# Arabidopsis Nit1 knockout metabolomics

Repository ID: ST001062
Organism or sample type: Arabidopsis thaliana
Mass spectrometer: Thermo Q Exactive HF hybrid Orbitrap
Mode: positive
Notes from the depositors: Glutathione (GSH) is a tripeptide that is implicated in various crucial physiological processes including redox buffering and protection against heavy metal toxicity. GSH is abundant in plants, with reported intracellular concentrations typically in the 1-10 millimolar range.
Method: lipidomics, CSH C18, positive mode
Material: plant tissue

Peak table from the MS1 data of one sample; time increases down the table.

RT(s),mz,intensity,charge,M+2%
318,603.5353,5.5e5,-,-
318,484.4518,3.9e6,1,4
318,953.5310,2.6e6,1,37
318,580.4941,2.5e6,1,-
318,814.5592,1.3e6,-,-
318,794.5676,9.8e5,1,-
318,673.4812,7.4e5,-,-
318,695.4646,7.3e5,1,-
318,903.5653,7.2e5,1,-
318,797.5196,6.5e5,1,-
319,812.6177,3.0e6,1,27
319,704.5233,2.6e6,1,12
319,690.5082,2.3e6,1,15
319,746.5762,2.2e6,1,-
319,714.5071,1.2e6,1,-
319,156.1133,9.0e5,-,-
319,792.5630,7.4e5,1,-
319,585.4509,6.7e5,1,-
319,688.4921,5.6e5,-,-
319,740.5235,5.2e5,-,-
319,738.5074,4.9e5,1,-
319,606.5100,4.6e6,1,15
319,758.5699,3.2e6,1,-
319,680.5990,2.9e6,1,15
319,887.5681,2.8e6,1,19
319,185.6313,1.9e6,-,-
319,601.5191,1.3e6,1,-
319,765.6180,1.2e6,1,-
319,185.6367,1.2e6,-,-
319,888.6327,1.2e6,1,-
319,611.4649,1.0e6,1,-
319,185.8821,8.2e5,-,-
319,200.0740,7.3e5,-,-
319,852.6119,5.8e5,1,-
319,185.8874,5.8e5,-,-
319,191.0706,5.4e5,-,-
319,209.0811,5.2e5,-,-
319,685.5535,5.2e5,1,-
319,583.4156,5.1e5,1,-
319,997.5915,4.9e5,1,-
319,888.5050,4.9e5,-,-
320,756.5545,3.9e6,1,-
320,751.5337,2.7e6,1,12
320,664.6040,1.4e6,-,-
320,820.5837,7.5e5,1,-
320,866.5884,6.2e5,1,-
320,325.2210,5.4e5,-,-
320,816.6503,5.0e5,-,-
320,912.4919,4.7e5,-,-
320,902.6493,4.7e5,1,-
320,789.5500,5.3e6,1,-
320,214.1014,1.1e6,-,-
320,187.0618,9.0e5,-,-
321,324.2173,2.9e6,-,-
321,436.3426,6.8e5,-,-
321,786.5056,5.7e5,-,-
321,933.5755,4.6e5,1,-
321,788.6079,4.6e5,-,-
321,445.3681,1.8e6,1,5
321,406.7941,1.1e6,2,-
321,812.5808,9.3e5,1,-
322,301.1412,2.0e6,1,-
323,188.0550,5.0e5,-,-
323,484.4520,2.4e6,1,3
323,214.0803,1.2e6,-,-
324,815.5658,3.4e6,1,13
324,551.5043,1.7e6,1,-
324,567.4206,1.7e6,1,-
324,692.6370,1.2e6,1,-
324,745.5933,1.1e6,-,-
324,740.5484,1.0e6,1,-
324,512.4836,6.6e5,1,-
324,691.6154,4.9e5,-,-
324,806.5330,4.7e5,-,-
324,522.5980,5.1e6,1,7
324,629.5667,3.8e6,1,12
324,660.5584,3.7e6,1,11
324,810.6092,2.6e6,1,-
324,236.1679,1.8e6,1,-
324,669.5594,1.4e6,1,-
324,659.5366,1.0e6,-,-
324,653.4550,7.7e5,1,-
324,665.6071,6.7e5,1,-
324,478.3900,6.5e5,-,-
324,423.3991,6.3e5,-,-
324,209.0811,5.8e5,-,-
324,538.5201,7.2e5,1,-
324,158.1284,6.6e5,-,-
324,335.2586,5.6e5,-,-
325,615.4993,2.6e6,1,12
325,214.1015,1.3e6,-,-
325,597.4882,6.9e5,1,-
325,784.5481,4.8e6,1,17
325,788.6265,2.8e6,1,-
325,773.5318,1.2e6,1,22
325,214.0742,6.3e5,-,-
325,626.5731,6.2e5,-,-
326,772.0770,5.5e5,-,-
326,931.5649,5.5e5,-,-
326,184.0736,9.6e5,-,-
326,489.3949,5.0e5,-,-
327,190.1486,3.8e6,-,-
327,190.3937,2.7e6,-,-
327,190.3993,1.8e6,-,-
327,190.6445,6.3e5,-,-
327,131.1626,1.5e6,-,-
327,760.2029,5.4e5,-,-
327,577.5201,2.8e6,1,-
327,193.1449,1.4e6,-,-
327,755.5681,9.5e5,-,-
327,193.3959,6.8e5,-,-
328,593.5148,5.0e6,1,17
328,311.2584,4.3e6,1,-
328,193.1507,9.9e5,-,-
328,263.2373,8.2e5,-,-
328,193.4012,5.3e5,-,-
329,800.6220,2.7e6,1,15
329,610.5413,5.1e5,-,-
329,756.5535,1.9e6,1,-
329,793.5242,9.2e5,1,-
329,773.5313,8.4e5,-,-
329,512.4832,1.6e6,1,-
330,1194.8193,5.0e6,1,31
330,854.5910,7.1e5,1,-
330,228.1052,5.1e5,-,-
330,301.1411,1.4e6,1,-
331,141.0006,4.1e6,-,-
331,556.5307,4.0e6,1,9
331,214.1056,5.8e5,-,-
331,163.1330,1.9e6,-,-
332,619.5303,1.3e6,1,-
332,601.5192,8.3e5,1,-
332,692.5227,5.9e5,-,-
332,826.6412,6.9e5,1,-
332,834.2207,6.0e5,1,84
333,840.6563,6.5e5,-,-
333,494.5665,3.5e6,1,5
333,552.4331,2.5e6,1,-
333,929.5045,1.7e6,1,42
333,810.6262,6.6e5,1,-
334,214.1016,1.3e6,-,-
335,809.0849,1.4e6,1,-
335,876.5722,6.5e5,-,-
335,811.5922,4.8e5,-,-
335,797.5919,2.7e6,2,-
335,814.2526,6.6e5,-,-
335,760.3378,6.2e5,-,-
335,171.1493,5.5e5,-,-
336,196.6527,4.5e6,2,-
336,196.8975,3.5e6,-,-
336,196.9034,2.2e6,-,-
336,184.0736,1.1e6,-,-
336,1190.8925,7.9e5,-,-
336,787.0160,4.8e5,-,-
336,341.3056,7.5e5,1,-
336,786.2074,7.3e5,-,-
336,824.5565,7.0e5,1,-
336,603.5356,5.9e5,-,-
336,830.6381,5.9e5,-,-
338,902.6488,2.1e6,1,-
338,740.5200,1.2e6,1,-
338,834.2213,1.2e6,1,63
339,214.1021,1.4e6,-,-
340,834.6001,1.6e6,1,9
340,325.2209,5.4e5,-,-
340,611.5561,4.1e6,1,10
340,629.5665,2.6e6,1,15
340,664.6037,1.9e6,1,12
340,619.5303,1.8e6,1,10
340,805.6119,1.5e6,1,20
340,414.3734,1.4e6,1,-
340,669.5593,1.4e6,1,12
340,413.2668,8.4e5,1,-
340,819.5393,8.2e5,1,17
340,692.6364,8.2e5,1,26
340,838.5580,7.2e5,1,-
340,302.1449,7.1e5,-,-
340,680.5991,7.0e5,1,-
340,826.6408,6.5e5,1,-
340,436.3426,6.3e5,1,-
340,828.6882,6.2e5,1,-
340,889.5122,6.2e5,-,-
340,656.5837,5.8e5,1,-
340,552.4331,5.7e5,-,-
340,582.5102,5.5e5,1,-
340,868.6443,5.2e5,1,-
340,610.1851,4.9e5,1,-
340,769.4878,4.8e5,-,-
341,883.5389,4.7e5,1,-
342,929.6183,6.8e5,1,-
342,214.1056,5.3e5,-,-
342,141.0006,4.0e6,-,-
342,214.0804,1.6e6,-,-
342,214.0743,6.1e5,-,-
343,829.5815,3.3e6,1,13
343,913.5105,1.7e6,1,38
343,905.5798,1.5e6,1,18
343,824.6255,1.5e6,1,-
343,890.5202,8.2e5,-,-
343,869.5590,7.3e5,1,20
343,978.6330,6.9e5,1,30
344,789.6166,4.2e6,1,15
344,766.6536,8.4e5,-,-
344,774.2545,5.1e5,1,67
344,838.6332,4.7e5,-,-
345,812.6931,2.3e6,1,20
345,814.6301,1.6e6,1,17
345,151.0756,1.4e6,1,-
345,811.6730,7.4e5,-,-
345,888.5713,5.7e5,1,-
345,772.5843,4.7e5,1,-
346,828.6563,1.8e6,1,19
346,767.6322,1.6e6,1,15
346,547.3463,1.3e6,1,14
346,788.5188,7.3e5,1,-
346,186.1353,5.4e5,-,-
346,901.5497,4.8e5,1,-
346,955.6336,4.8e5,-,-
346,758.5704,1.3e6,1,-
347,532.4404,3.5e6,1,5
347,800.6171,1.8e6,1,13
347,540.5359,1.4e6,1,4
347,791.5661,1.3e6,1,-
347,919.5590,9.3e5,1,25
347,515.4135,9.3e5,1,-
347,760.5855,8.2e5,-,-
347,537.5364,7.7e5,1,-
348,188.0551,5.5e5,-,-
349,770.5709,2.7e6,1,-
349,993.6502,2.4e6,1,19
349,868.6077,9.8e5,1,20
349,988.6945,7.1e5,1,27
349,792.5548,6.2e5,1,-
349,302.1449,5.3e5,-,-
349,747.6082,4.9e5,-,-
349,537.3957,4.7e5,-,-
349,842.5921,3.3e6,1,13
349,451.3577,2.2e6,1,10
349,551.4258,1.4e6,1,15
349,850.6392,1.3e6,1,-
349,864.5738,9.0e5,1,16
349,413.2668,7.8e5,1,-
349,817.5804,5.1e5,1,21
350,478.3898,7.9e5,1,-
350,366.2644,1.5e6,1,-
350,247.1668,5.1e5,-,-
350,191.0706,5.1e5,-,-
351,629.4553,2.3e6,1,11
351,156.1134,1.1e6,-,-
351,152.1285,1.0e6,-,-
351,939.8236,1.0e6,1,21
351,209.0811,7.6e5,-,-
351,152.1325,6.7e5,-,-
351,671.4403,5.7e5,1,28
351,153.3673,5.0e5,-,-
351,151.0756,4.7e5,-,-
351,766.6518,4.6e5,-,-
351,749.6245,4.9e6,1,17
351,789.6169,3.2e6,1,16
351,573.4884,2.1e6,1,10
351,313.2740,1.5e6,1,-
351,335.2584,1.5e6,1,-
351,786.6678,1.0e6,1,-
351,661.5531,5.2e5,-,-
352,662.5737,1.8e6,1,-
352,617.5153,1.4e6,1,-
352,655.4710,9.6e5,1,-
352,337.2741,8.1e5,-,-
352,599.5047,6.6e5,1,-
352,131.1626,1.5e6,-,-
352,767.6333,5.0e5,-,-
353,473.3999,5.4e5,1,-
353,753.5495,9.4e5,1,-
353,722.5312,8.0e5,-,-
353,1165.0087,7.6e5,1,31
353,812.5809,5.5e5,-,-
353,778.5910,4.1e6,1,14
353,707.4923,4.0e6,-,-
353,736.5438,2.0e6,1,7
353,165.8606,1.7e6,2,-
353,165.8651,1.2e6,2,-
353,748.5936,9.6e5,-,-
353,166.1114,8.2e5,-,-
353,848.5062,8.2e5,1,-
353,170.1171,8.1e5,-,-
353,731.4927,7.8e5,1,-
353,170.1217,5.4e5,-,-
353,166.1159,5.2e5,-,-
353,664.3923,5.0e5,-,-
353,187.6364,4.6e5,-,-
354,574.5178,3.4e6,1,10
354,800.6175,1.0e6,-,-
354,701.4111,6.9e5,1,-
354,607.3922,6.8e5,-,-
354,792.6061,6.6e5,1,-
354,723.5104,6.2e5,1,-
354,856.6075,6.7e5,1,42
355,406.7941,7.3e5,2,-
355,888.5711,7.2e5,1,-
355,214.0743,5.2e5,-,-
357,578.5234,2.0e6,-,-
357,314.2774,1.3e6,-,-
357,801.6217,8.0e5,-,-
358,595.5304,1.9e6,-,-
358,420.8098,5.7e5,2,-
359,577.5198,4.8e6,-,-
359,339.2899,4.5e6,1,4
359,802.6420,2.7e6,1,-
359,629.5671,7.8e5,1,12
359,611.5564,7.7e5,-,-
359,612.5587,7.1e5,1,-
359,664.6036,7.0e5,1,-
359,187.0578,6.3e5,-,-
359,840.6137,6.0e5,1,-
359,191.0706,5.8e5,-,-
359,194.8879,5.6e5,-,-
359,847.5520,5.4e5,1,-
359,193.6491,5.4e5,-,-
359,770.5712,4.4e6,1,12
359,762.6019,3.4e6,1,12
359,909.5385,3.0e6,1,44
359,324.2174,3.0e6,1,-
359,236.1679,2.1e6,-,-
359,891.5279,1.8e6,1,40
359,865.5273,1.8e6,1,22
359,596.5283,1.7e6,1,-
359,795.5394,1.4e6,1,22
359,300.1449,1.3e6,-,-
359,792.5542,8.5e5,1,-
359,436.3426,8.1e5,-,-
359,350.2547,7.7e5,-,-
359,209.0811,7.6e5,-,-
359,200.0740,7.3e5,-,-
359,931.5209,6.9e5,1,39
359,478.3900,6.8e5,-,-
359,242.1210,6.5e5,-,-
359,228.1052,6.3e5,-,-
359,815.6375,5.9e5,1,-
359,786.6013,4.9e5,-,-
359,748.6143,4.9e5,-,-
359,747.6077,4.7e5,-,-
359,837.5231,4.6e5,-,-
360,601.4816,4.7e5,1,-
360,151.0756,4.8e5,-,-
361,131.1626,1.5e6,-,-
361,812.6944,1.3e6,1,15
361,341.3056,7.7e5,-,-
361,475.4304,6.8e5,1,-
361,579.5355,6.7e5,1,-
361,766.6534,6.5e5,-,-
361,660.5582,6.3e5,1,-
361,214.0743,5.6e5,-,-
361,767.6550,5.5e5,1,-
361,925.5350,1.3e6,1,39
362,768.5786,3.4e6,1,-
362,413.2668,8.5e5,-,-
362,301.1413,3.4e6,1,2
363,903.5646,1.8e6,1,22
363,812.5789,5.6e5,1,-
364,782.6459,1.4e6,1,-
364,187.0619,1.1e6,-,-
364,769.4879,5.5e5,1,-
364,654.6043,2.8e6,1,11
364,767.6344,2.2e6,1,16
364,810.5996,2.0e6,1,-
364,596.5100,8.7e5,1,-
364,811.6723,5.4e5,-,-
365,845.6820,1.5e6,-,-
365,131.1626,1.5e6,-,-
365,366.2644,1.4e6,-,-
365,908.2397,6.5e5,1,86
365,197.1508,6.4e5,-,-
365,996.7158,6.3e5,1,55
365,969.6499,1.2e6,1,22
365,964.6954,5.3e5,1,-
366,852.6498,5.0e5,1,-
367,907.5338,2.3e6,1,24
367,814.6336,1.7e6,1,-
368,800.6255,4.9e6,1,-
368,891.5281,1.2e6,-,-
368,856.6074,6.5e5,1,-
368,144.1749,5.0e5,-,-
368,917.5301,9.3e5,-,-
369,908.2382,5.2e5,1,-
370,980.6480,3.6e6,1,43
370,994.6652,2.3e6,1,45
370,1008.6816,8.5e5,1,56
370,878.5222,5.4e5,1,-
370,894.7077,5.2e5,3,-
370,910.2379,4.7e5,-,-
370,223.6323,4.8e6,2,-
370,223.3889,3.9e6,2,-
370,223.6394,2.8e6,2,-
370,862.7267,5.3e5,-,-
371,834.5319,7.7e5,1,-
371,927.0982,7.6e5,-,-
371,861.7767,7.6e5,-,-
371,1088.7070,5.5e5,1,-
371,223.1303,5.4e5,-,-
371,928.1579,5.8e5,-,-
